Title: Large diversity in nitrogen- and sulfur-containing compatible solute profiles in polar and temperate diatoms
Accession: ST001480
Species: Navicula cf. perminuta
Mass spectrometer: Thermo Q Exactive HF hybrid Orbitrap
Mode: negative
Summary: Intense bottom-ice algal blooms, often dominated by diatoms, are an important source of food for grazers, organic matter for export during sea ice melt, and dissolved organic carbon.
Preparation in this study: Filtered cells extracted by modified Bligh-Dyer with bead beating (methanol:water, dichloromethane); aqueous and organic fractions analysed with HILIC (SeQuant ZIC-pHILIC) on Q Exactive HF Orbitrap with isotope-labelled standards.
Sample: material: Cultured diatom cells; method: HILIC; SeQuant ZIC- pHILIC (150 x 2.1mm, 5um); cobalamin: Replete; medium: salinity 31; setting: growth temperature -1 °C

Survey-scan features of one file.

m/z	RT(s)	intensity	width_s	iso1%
125.035	676	1.7e5	14	-
101.071	677	2.5e5	11	-
214.082	677	1.7e5	13	-
198.078	677	1.6e5	15	-
144.056	677	1.3e5	8	-
60.957	679	3.2e5	16	-
61.010	679	2.0e5	27	-
128.054	679	1.7e5	11	-
227.483	679	1.7e5	10	-
60.974	679	1.6e5	8	-
91.021	679	1.2e5	15	-
241.012	680	6.2e5	9	-
111.055	680	3.0e5	14	-
97.040	680	1.5e5	10	-
207.036	681	9.4e4	4	-
122.035	682	2.8e5	6	-
358.136	682	2.7e5	5	-
124.051	682	2.4e5	10	-
111.019	682	1.8e5	14	-
257.078	682	1.3e5	9	-
359.045	683	1.5e5	7	-
320.012	684	4.0e5	11	-
215.067	684	3.6e5	11	-
336.079	684	2.6e5	8	-
60.967	686	4.1e5	4	-
87.008	686	3.7e5	26	-
245.971	687	4.2e5	11	-
293.100	687	3.7e5	12	-
99.019	687	1.9e5	10	-
61.027	688	3.1e5	39	-
103.998	688	1.7e5	17	-
143.107	688	1.1e5	13	-
402.166	689	1.1e5	12	-
131.035	690	5.8e5	31	-
189.078	690	2.2e5	16	-
96.969	690	1.9e5	13	-
191.019	690	5.0e5	48	-
226.048	690	3.0e5	11	-
161.056	690	1.7e5	12	-
192.988	690	1.6e5	12	-
120.056	691	6.1e5	16	-
68.013	691	5.8e5	5	-
105.045	691	5.7e5	12	-
136.051	691	5.5e5	8	-
81.045	691	5.3e5	6	-
78.958	691	5.0e5	12	-
131.036	691	4.9e5	12	-
134.035	691	4.8e5	12	-
118.040	691	4.7e5	13	-
157.051	691	4.5e5	11	-
122.035	691	3.8e5	11	-
133.051	691	3.7e5	17	-
186.078	691	3.6e5	9	-
93.008	691	2.9e5	5	-
90.009	691	2.6e5	17	-
137.035	691	2.6e5	4	-
177.078	691	2.2e5	16	-
124.051	691	2.2e5	16	-
149.046	691	2.2e5	22	-
152.995	691	2.2e5	12	-
210.078	691	2.0e5	5	-
198.078	691	2.0e5	12	-
202.073	691	1.9e5	16	-
187.062	691	1.9e5	9	-
225.089	691	1.8e5	10	-
242.080	691	1.8e5	9	-
173.083	691	1.7e5	19	-
125.035	691	1.7e5	12	-
112.039	691	1.5e5	12	-
96.056	691	1.2e5	15	-
200.057	691	1.0e5	5	-
125.000	691	9.1e4	6	-
60.967	692	3.3e5	4	-
147.067	692	2.4e5	22	-
181.027	692	2.1e5	6	-
61.998	692	2.1e5	10	-
160.051	692	1.4e5	13	-
73.028	692	1.2e5	11	-
115.039	692	1.0e5	7	-
154.947	693	1.2e5	9	-
87.044	694	1.7e5	85	-
130.040	695	6.0e5	12	-
172.062	695	2.2e5	14	-
173.045	695	2.0e5	50	-
425.131	695	1.7e5	8	-
119.024	695	1.7e5	12	-
184.062	695	1.4e5	12	-
284.268	695	1.2e5	10	-
113.035	695	8.8e4	5	-
60.869	696	5.2e5	7	-
113.023	696	1.4e5	12	-
107.037	696	8.9e4	6	-
72.008	697	1.6e5	24	-
148.952	697	1.1e5	6	-
121.051	698	6.4e5	11	-
210.008	698	2.3e5	12	-
190.073	698	1.5e5	16	-
214.080	698	2.6e5	13	-
352.045	699	2.6e5	13	-
195.030	700	1.9e5	9	-
141.001	700	1.4e5	39	-
337.064	701	4.7e5	15	-
61.003	701	3.9e5	22	-
60.967	702	3.4e5	12	-
174.040	702	2.4e5	15	-
487.346	702	1.5e5	12	-
146.012	702	1.4e5	9	-
344.006	703	3.0e5	19	-
147.042	704	4.5e5	12	-
202.003	704	3.1e5	14	-
331.046	704	3.0e5	13	-
143.107	706	1.3e5	8	-
487.364	706	2.0e5	12	-
146.078	706	1.5e5	10	-
87.019	706	1.2e5	11	-
108.019	707	2.5e5	25	-
183.970	707	2.3e5	18	-
498.067	707	2.1e5	12	-
100.039	707	1.7e5	21	-
488.163	708	5.9e5	17	-
148.952	708	1.0e5	15	-
352.146	709	6.5e5	12	-
60.957	709	3.5e5	26	-
157.123	709	2.2e5	59	-
355.154	709	1.3e5	8	-
416.145	709	1.2e5	5	-
662.104	710	4.0e5	11	-
121.040	710	2.3e5	17	-
156.022	710	2.1e5	4	-
149.046	710	1.7e5	6	-
313.053	711	6.2e5	11	-
191.056	711	3.1e5	15	-
171.012	711	2.8e5	25	-
540.055	711	1.8e5	9	-
568.206	713	3.2e5	11	-
60.974	713	2.5e5	23	-
209.030	713	1.4e5	11	-
112.985	713	1.0e5	7	-
485.184	714	2.3e5	4	-
216.089	714	1.5e5	8	-
204.051	714	1.2e5	5	-
301.066	715	6.3e5	9	-
113.023	715	1.6e5	15	-
61.009	715	1.5e5	10	-
165.040	715	1.5e5	21	-
94.029	715	1.0e5	6	-
462.068	715	1.6e5	7	-
474.147	716	5.4e5	5	-
114.019	716	4.6e5	8	-
60.967	716	2.6e5	16	-
60.978	716	1.9e5	12	-
177.040	716	1.7e5	9	-
369.068	716	1.7e5	5	-
96.008	717	2.6e5	25	-
112.998	717	1.7e5	9	-
323.047	717	1.5e5	8	-
206.163	717	1.0e5	6	-
97.040	718	1.9e5	14	-
72.008	718	1.6e5	13	-
111.019	718	1.5e5	37	-
131.035	719	6.4e5	7	-
130.040	719	5.4e5	4	-
120.056	719	5.3e5	18	-
118.040	719	5.2e5	4	-
157.051	719	4.9e5	5	-
122.035	719	4.8e5	13	-
159.067	719	4.6e5	5	-
86.024	719	3.8e5	17	-
144.056	719	3.5e5	6	-
162.067	719	2.8e5	5	-
138.066	719	2.7e5	24	-
146.072	719	2.4e5	27	-
198.078	719	2.2e5	14	-
173.083	719	2.0e5	15	-
116.024	719	1.9e5	13	-
93.008	719	1.7e5	11	-
243.099	719	1.6e5	11	-
101.060	719	1.4e5	5	-
133.026	719	1.3e5	11	-
187.062	719	1.2e5	10	-
60.947	720	4.1e5	57	-
88.987	720	2.8e5	18	-
172.957	720	1.7e5	10	-
309.032	720	1.4e5	5	-
352.998	720	1.3e5	10	-
231.955	720	1.1e5	11	-
154.011	721	4.8e5	16	-
61.005	721	2.5e5	9	-
149.046	721	1.5e5	5	-
105.935	721	1.1e5	5	-
227.481	722	1.9e5	24	-
323.017	723	4.9e5	9	-
162.040	723	4.6e5	21	-
144.029	723	2.3e5	17	-
143.107	723	1.7e5	31	-
60.958	724	2.4e5	10	-
344.999	724	2.3e5	20	-
187.987	724	1.5e5	12	-
170.001	725	4.7e5	11	-
112.985	725	1.2e5	8	-
